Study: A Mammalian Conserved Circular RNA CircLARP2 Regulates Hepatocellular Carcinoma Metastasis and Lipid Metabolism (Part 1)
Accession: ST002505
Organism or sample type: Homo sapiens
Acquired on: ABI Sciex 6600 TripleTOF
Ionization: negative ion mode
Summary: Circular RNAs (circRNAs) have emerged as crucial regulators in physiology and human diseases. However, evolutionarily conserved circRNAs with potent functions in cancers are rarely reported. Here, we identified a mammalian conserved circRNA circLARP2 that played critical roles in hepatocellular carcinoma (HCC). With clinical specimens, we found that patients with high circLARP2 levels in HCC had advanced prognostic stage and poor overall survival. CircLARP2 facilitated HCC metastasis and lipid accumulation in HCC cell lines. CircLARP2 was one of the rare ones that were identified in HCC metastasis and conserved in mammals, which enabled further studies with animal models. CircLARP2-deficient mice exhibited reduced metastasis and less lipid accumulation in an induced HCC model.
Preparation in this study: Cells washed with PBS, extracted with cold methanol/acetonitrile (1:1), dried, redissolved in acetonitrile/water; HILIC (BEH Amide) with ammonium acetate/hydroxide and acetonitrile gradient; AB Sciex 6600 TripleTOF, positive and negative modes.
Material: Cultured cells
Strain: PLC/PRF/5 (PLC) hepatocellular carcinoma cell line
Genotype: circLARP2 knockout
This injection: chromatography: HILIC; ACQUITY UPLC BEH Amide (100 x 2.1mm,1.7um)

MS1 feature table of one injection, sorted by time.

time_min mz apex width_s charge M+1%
3.01 419.241 1.7e5 7 - -
3.01 649.111 1.3e5 7 - -
3.01 666.539 1.1e5 5 - -
3.01 322.915 1.1e5 15 - -
3.01 525.169 1.1e5 6 - -
3.01 249.965 1.0e5 14 - -
3.01 723.115 1.0e5 4 - -
3.03 492.348 3.9e5 11 1 27
3.03 587.140 2.1e5 7 - -
3.03 513.135 1.7e5 6 - -
3.03 478.392 1.6e5 9 - -
3.03 620.357 1.3e5 13 - -
3.03 655.127 1.1e5 6 - -
3.03 717.099 1.0e5 4 - -
3.05 435.290 6.6e5 15 1 27
3.05 303.234 6.2e5 8 1 19
3.05 371.222 3.4e5 6 1 20
3.05 433.192 2.6e5 6 1 23
3.05 391.263 2.0e5 9 - -
3.05 352.921 1.6e5 28 - -
3.05 392.267 1.4e5 6 - -
3.05 501.181 1.4e5 7 - -
3.05 569.168 1.3e5 5 - -
3.08 552.369 9.9e5 12 1 31
3.08 620.396 1.0e5 15 1 40
3.15 399.270 4.5e5 11 1 22
3.21 467.258 1.1e5 12 - -
3.21 342.249 1.0e5 11 - -
3.22 554.385 1.9e5 11 1 29
3.28 437.306 1.8e5 16 1 27
3.28 532.341 1.2e5 11 1 34
3.30 433.319 3.3e5 11 1 26
3.30 443.297 1.1e5 9 1 32
3.31 532.304 6.7e5 11 1 26
3.31 425.286 1.8e5 10 1 29
3.31 668.281 1.5e5 11 1 34
3.33 600.292 2.5e5 11 1 27
3.33 279.234 1.8e5 9 1 23
3.33 662.263 1.5e5 11 1 30
3.35 730.251 1.1e5 11 1 30
3.37 594.275 1.8e5 11 1 30
3.48 340.287 5.1e5 10 1 22
3.48 408.275 1.1e5 9 1 24
3.67 386.275 2.2e5 10 1 23
3.67 377.275 1.7e5 11 - -
3.76 368.318 9.6e4 9 1 31
3.78 731.240 1.7e5 9 1 34
3.80 595.265 2.4e5 11 1 31
3.80 601.281 2.3e5 11 1 39
3.80 372.313 2.2e5 9 1 31
3.80 663.253 1.9e5 11 1 34
3.80 523.265 1.5e5 11 1 30
3.82 533.294 9.5e5 11 1 32
3.82 669.269 1.8e5 10 1 37
3.82 550.285 1.7e5 11 - -
3.82 362.285 1.0e5 9 - -
3.87 349.253 2.2e5 10 1 21
3.87 359.282 1.7e5 9 1 21
3.87 481.274 1.7e5 11 1 27
3.87 635.545 1.5e5 6 1 55
3.87 379.298 1.0e5 12 1 22
3.89 413.286 6.3e5 12 1 23
3.92 462.328 1.6e5 10 1 31
3.99 403.266 3.2e5 9 1 29
3.99 365.253 1.5e5 9 1 26
4.01 596.396 1.5e5 12 - -
4.03 385.298 1.5e5 10 1 34
4.05 375.269 1.2e5 12 1 29
4.08 478.332 1.4e5 11 1 36
4.10 647.377 1.4e5 11 1 40
4.12 556.884 1.3e5 50 - -
4.14 451.312 1.6e5 8 1 31
4.14 624.871 1.0e5 28 - -
4.14 498.850 1.0e5 50 - -
4.15 686.842 1.0e5 25 - -
4.15 718.858 9.9e4 32 - -
4.17 300.903 2.3e5 273 - -
4.19 572.855 1.1e5 54 - -
4.23 622.411 1.1e5 21 - -
4.24 403.308 1.2e5 9 1 35
4.28 515.150 2.4e5 12 - -
4.28 293.177 1.4e5 11 - -
4.30 385.192 7.3e5 9 1 21
4.30 323.221 5.0e5 10 1 20
4.30 393.279 4.3e5 7 1 27
4.30 533.457 3.6e5 7 1 32
4.30 231.932 3.6e5 10 1 10
4.30 453.180 3.3e5 10 1 22
4.30 595.428 2.6e5 9 1 38
4.30 663.415 2.5e5 9 1 42
4.30 731.403 2.5e5 9 1 40
4.30 589.155 2.4e5 12 1 21
4.30 459.197 1.7e5 9 - -
4.30 799.391 1.7e5 10 1 44
4.30 669.432 1.6e5 7 1 44
4.30 941.638 1.5e5 7 1 55
4.30 657.143 1.3e5 12 1 26
4.30 811.680 1.2e5 6 1 54
4.30 340.212 1.2e5 11 - -
4.30 1009.625 1.1e5 7 1 58
4.30 737.420 1.1e5 9 1 35
4.30 313.193 1.1e5 10 - -
4.30 793.374 1.0e5 9 - -
4.30 656.398 1.0e5 6 1 40
4.31 355.159 5.1e5 9 1 23
4.31 265.149 4.2e5 20 1 17
4.31 649.392 3.4e5 10 1 37
4.31 521.167 3.0e5 10 1 29
4.31 391.209 2.5e5 9 1 23
4.31 601.444 2.2e5 7 1 39
4.31 446.162 1.8e5 11 1 22
4.31 301.239 1.8e5 9 - -
4.31 527.184 1.3e5 10 1 23
4.31 873.651 1.2e5 7 1 60
4.31 805.663 1.2e5 6 1 59
4.31 867.379 1.1e5 10 1 36
4.31 879.669 1.1e5 7 1 60
4.31 415.192 1.0e5 7 - -
4.31 374.133 9.8e4 6 - -
4.33 583.138 1.4e5 11 1 23
4.33 651.126 1.1e5 13 1 34
4.33 417.209 1.1e5 12 - -
4.37 446.332 1.1e5 10 1 34
4.40 472.348 1.1e5 13 - -
4.49 381.175 2.1e5 9 1 30
4.49 675.407 1.1e5 12 - -
4.51 639.559 1.3e5 6 1 59
4.51 789.452 1.1e5 7 - -
4.53 349.237 1.0e6 7 1 21
4.53 411.208 1.0e6 8 1 22
4.53 393.279 7.0e5 9 1 23
4.53 403.308 5.6e5 9 1 27
4.53 479.196 4.5e5 10 1 24
4.53 547.183 4.3e5 10 1 20
4.53 417.225 3.4e5 8 1 20
4.53 615.171 2.8e5 10 1 28
4.53 585.488 2.1e5 6 1 38
4.53 485.213 2.1e5 10 1 24
4.53 783.435 2.0e5 7 1 39
4.53 647.459 1.9e5 6 1 38
4.53 715.447 1.9e5 6 1 51
4.53 653.477 1.7e5 6 1 31
4.53 553.200 1.6e5 10 1 33
4.53 723.599 1.6e5 7 1 42
4.53 502.225 1.5e5 10 1 30
4.53 339.210 1.3e5 7 - -
4.53 327.255 1.3e5 10 - -
4.53 721.464 1.3e5 6 1 50
4.53 677.142 1.3e5 10 - -
4.53 395.230 1.1e5 7 1 43
4.53 621.188 9.7e4 7 - -
4.54 541.166 2.7e5 10 1 22
4.54 683.159 1.4e5 12 1 26
4.54 851.422 1.3e5 7 1 43
4.54 751.146 1.1e5 11 - -
4.54 401.179 9.8e4 8 - -
4.56 609.154 1.3e5 11 1 28
4.60 580.401 1.6e5 12 1 38
4.69 566.838 9.7e4 96 - -
4.74 427.301 1.6e5 13 1 28
4.97 690.294 1.0e5 13 - -
4.99 622.306 1.1e5 12 1 42
4.99 696.311 1.1e5 11 1 41
5.01 560.335 3.8e5 13 1 36
5.01 628.324 1.7e5 12 1 37
5.15 459.329 1.6e5 11 - -
5.22 498.850 1.1e5 102 - -
5.46 459.329 4.2e5 11 1 37
5.76 459.329 2.8e5 8 1 36
5.89 572.856 1.0e5 101 - -
5.96 650.443 3.8e5 15 1 43
5.96 624.427 1.2e5 11 1 39
5.97 479.226 1.1e5 9 1 33
5.99 443.249 1.0e6 10 1 35
5.99 489.255 1.9e5 11 1 36
5.99 436.879 1.5e5 112 - -
5.99 427.218 1.0e5 9 1 33
6.01 368.891 2.3e5 192 - -
6.01 442.896 9.8e4 94 - -
6.03 359.155 1.4e5 10 1 24
6.03 546.855 1.0e5 19 - -
6.06 506.363 1.8e5 12 1 39
6.08 583.379 5.8e5 10 1 39
6.08 594.411 5.4e5 12 - -
6.12 504.867 1.4e5 101 - -
6.15 420.908 2.4e5 105 - -
6.15 352.921 2.1e5 11 - -
6.15 595.415 1.4e5 12 - -
6.15 1368.768 1.3e5 8 1 69
6.15 354.958 1.0e5 15 - -
6.15 624.871 1.0e5 57 - -
6.17 556.883 2.3e5 18 - -
6.17 488.896 2.0e5 105 - -
6.17 588.900 2.0e5 12 - -
6.17 612.837 1.3e5 8 - -
6.17 336.943 1.2e5 20 - -
6.17 676.458 1.2e5 9 - -
6.17 534.888 1.0e5 10 - -
6.17 402.886 1.0e5 15 - -
6.17 433.873 1.0e5 11 - -
6.19 1326.757 5.7e5 9 1 70
6.19 414.891 3.1e5 12 - -
6.19 550.867 2.5e5 13 - -
6.19 332.923 2.4e5 11 - -
6.19 530.868 1.9e5 9 - -
6.19 439.890 1.8e5 9 - -
6.19 570.849 1.8e5 9 - -
6.19 284.933 1.7e5 9 - -
6.19 618.854 1.7e5 8 - -
6.19 316.888 1.6e5 11 - -
6.19 303.914 1.6e5 10 - -
6.19 1394.744 1.5e5 7 - -
6.19 416.897 1.4e5 14 - -
6.19 385.192 1.2e5 9 - -
6.19 282.937 1.2e5 16 - -
6.19 638.836 1.1e5 12 - -
6.19 308.908 1.1e5 9 - -
6.19 692.858 1.0e5 5 - -
6.21 265.149 9.0e5 14 1 13
6.21 372.903 7.4e5 11 1 12
6.21 311.170 3.8e5 12 - -
6.21 482.879 2.6e5 14 - -
6.21 254.918 2.5e5 16 - -
6.21 258.917 2.4e5 10 - -
6.21 225.898 2.2e5 12 - -
6.21 217.112 2.1e5 11 - -
6.21 254.927 2.0e5 14 - -
6.21 371.902 1.9e5 11 - -
6.21 718.858 1.5e5 7 - -
6.21 365.886 1.5e5 13 - -
6.21 346.903 1.4e5 7 - -
6.21 207.931 1.3e5 9 - -
6.21 208.961 1.3e5 8 - -
6.21 524.851 1.2e5 9 - -
6.21 210.950 1.1e5 10 - -
6.21 620.859 1.1e5 10 - -
6.21 484.885 1.1e5 14 - -
6.21 544.849 1.1e5 8 - -
6.21 396.892 1.0e5 14 - -
6.21 552.872 9.8e4 10 - -
6.21 666.846 9.7e4 10 - -
6.22 446.907 1.2e6 11 1 10
6.22 384.936 1.0e6 12 1 7
6.22 440.890 9.0e5 10 1 8
6.22 514.895 8.2e5 11 1 10
6.22 256.956 7.9e5 10 - -
6.22 508.878 7.0e5 10 - -
6.22 226.966 6.8e5 10 1 11
6.22 452.924 6.1e5 11 - -
6.22 230.956 5.7e5 10 - -
6.22 582.883 4.8e5 11 1 13
6.22 394.893 4.4e5 10 - -
6.22 576.865 4.1e5 12 - -
6.22 278.916 3.8e5 10 - -
6.22 249.979 3.7e5 9 - -
6.22 374.302 3.6e5 12 1 32
6.22 362.942 3.5e5 12 1 23
6.22 520.912 3.2e5 12 - -
6.22 339.201 3.1e5 12 1 18
6.22 462.881 3.1e5 7 - -
6.22 326.905 3.0e5 11 - -
6.22 264.935 2.8e5 12 - -
6.22 644.853 2.6e5 11 - -
6.22 650.870 2.1e5 12 - -
6.22 285.909 2.1e5 9 - -
6.22 400.910 2.1e5 10 - -
6.22 239.904 2.0e5 7 - -
6.22 224.939 2.0e5 7 - -
6.22 356.925 2.0e5 13 - -
6.22 262.938 1.8e5 11 - -
6.22 434.873 1.8e5 10 - -
6.22 468.898 1.7e5 12 - -
6.22 502.861 1.7e5 9 - -
6.22 268.955 1.6e5 13 - -
6.22 712.841 1.6e5 11 - -
6.22 598.857 1.6e5 9 - -
6.22 246.937 1.6e5 9 - -
6.22 233.931 1.5e5 12 - -
6.22 536.374 1.5e5 9 - -
6.22 306.938 1.3e5 10 - -
6.22 492.900 1.3e5 13 - -
6.22 288.954 1.3e5 37 - -
6.22 398.913 1.3e5 13 - -
6.22 686.841 1.3e5 47 - -
6.22 456.864 1.2e5 10 - -
6.22 226.918 1.2e5 16 - -
6.22 430.929 1.1e5 13 - -
6.22 322.915 1.1e5 17 - -
6.22 501.861 1.0e5 12 - -
6.22 232.945 1.0e5 13 - -
6.22 360.915 9.9e4 7 - -
6.22 536.886 9.8e4 13 - -
6.22 220.147 9.7e4 13 - -
6.24 203.060 8.8e5 11 - -
6.24 288.937 6.5e5 10 1 18
6.24 336.328 4.3e5 8 1 30
6.24 294.954 3.8e5 11 - -
6.24 933.493 3.5e5 12 1 60
6.24 255.234 2.5e5 8 - -
6.24 399.324 2.0e5 13 - -
6.24 766.527 2.0e5 10 1 45
6.24 323.221 2.0e5 8 - -
6.24 320.887 2.0e5 11 - -
6.24 377.274 2.0e5 10 - -
6.24 424.913 1.8e5 24 - -
6.24 631.484 1.7e5 9 1 50
6.24 322.905 1.5e5 14 - -
6.24 328.905 1.5e5 10 - -
6.24 562.389 1.5e5 9 - -
6.24 311.203 1.5e5 12 - -
6.24 260.917 1.3e5 9 - -
6.24 221.025 1.2e5 8 - -
6.24 592.839 1.1e5 8 - -
6.24 221.155 1.1e5 15 - -
6.24 286.971 1.0e5 26 - -
6.24 226.928 1.0e5 13 - -
6.26 204.957 2.6e5 12 - -
6.26 1001.480 1.4e5 11 1 65
6.26 312.173 1.2e5 12 - -
6.26 256.996 1.1e5 13 - -
6.26 266.911 9.9e4 11 - -
6.28 419.240 1.2e6 7 1 25
6.28 372.305 1.1e6 11 1 30
6.28 481.211 9.8e5 7 1 22
6.28 549.199 7.8e5 7 1 24
6.28 487.228 7.1e5 5 1 31
6.28 691.505 5.3e5 10 1 49
6.28 617.186 4.8e5 8 1 35
6.28 555.215 4.4e5 5 1 29
6.28 543.182 3.9e5 8 1 20
6.28 325.185 3.8e5 13 1 25
6.28 445.240 3.6e5 5 - -
6.28 397.246 3.6e5 8 1 25
6.28 685.174 3.4e5 7 1 31
6.28 611.169 3.0e5 5 - -
6.28 293.177 2.7e5 13 - -
6.28 623.203 2.4e5 5 - -
6.28 679.157 2.2e5 8 - -
6.28 465.234 1.8e5 5 - -
6.28 759.493 1.5e5 8 - -
6.28 753.162 1.5e5 8 - -
6.28 747.145 1.5e5 4 - -
6.28 677.423 1.3e5 8 - -
6.28 429.195 1.2e5 4 - -
6.28 691.191 1.1e5 7 - -
6.28 542.181 1.0e5 7 - -
6.30 474.364 5.9e5 7 1 27
6.30 719.478 5.3e5 8 1 53
6.30 474.194 5.2e5 7 1 29
6.30 329.271 4.8e5 7 1 16
6.30 725.495 4.1e5 8 1 49
6.30 855.453 3.0e5 9 1 47
6.30 620.600 2.8e5 5 - -
6.30 469.223 1.8e5 8 - -
6.30 236.106 1.8e5 13 - -
6.30 923.440 1.7e5 7 - -
6.30 297.154 1.3e5 13 - -
6.30 409.211 1.2e5 8 - -
6.30 917.426 1.2e5 8 1 62
6.32 657.508 8.0e5 7 1 44
6.32 651.490 5.6e5 8 1 44
6.32 787.466 4.8e5 8 1 47
6.32 791.490 4.6e5 23 1 54
6.32 341.224 4.4e5 7 1 21
6.32 895.775 4.2e5 5 1 67
6.32 963.762 2.5e5 6 1 65
6.32 889.758 2.3e5 6 1 56
6.32 957.744 2.0e5 6 1 79
6.32 712.461 1.9e5 6 1 42
6.32 403.194 1.7e5 9 - -
6.32 861.471 1.5e5 7 1 45
6.32 343.996 1.4e5 14 - -
6.32 781.449 1.3e5 7 - -
6.32 311.021 1.1e5 17 - -
6.32 683.508 1.1e5 5 - -
6.32 1099.737 1.0e5 6 - -
6.33 238.932 2.1e5 107 - -
6.33 1025.732 2.0e5 7 - -
6.33 1202.027 1.7e5 3 1 74
6.33 368.243 1.6e5 9 - -
6.33 1093.719 1.5e5 6 1 62
6.33 443.224 1.5e5 4 - -
6.33 647.479 1.5e5 5 1 46
6.33 1031.751 1.3e5 6 - -
6.33 849.437 9.9e4 7 - -
6.35 231.932 4.6e5 9 - -
6.35 383.191 3.5e5 7 1 33
6.35 232.915 1.7e5 274 - -
6.35 1123.679 1.3e5 9 1 55
6.44 806.558 1.2e5 7 1 45
6.44 1420.762 1.0e5 9 1 83
6.46 1352.774 4.9e5 10 1 76
6.46 309.281 2.1e5 8 1 29
6.50 439.239 1.2e5 8 - -
6.51 694.469 2.2e5 10 1 33
6.53 717.522 9.0e5 9 1 43
6.53 618.854 1.0e5 66 - -
6.55 785.509 2.1e5 9 1 44
6.55 488.896 2.0e5 68 - -
6.55 657.500 1.9e5 9 1 48
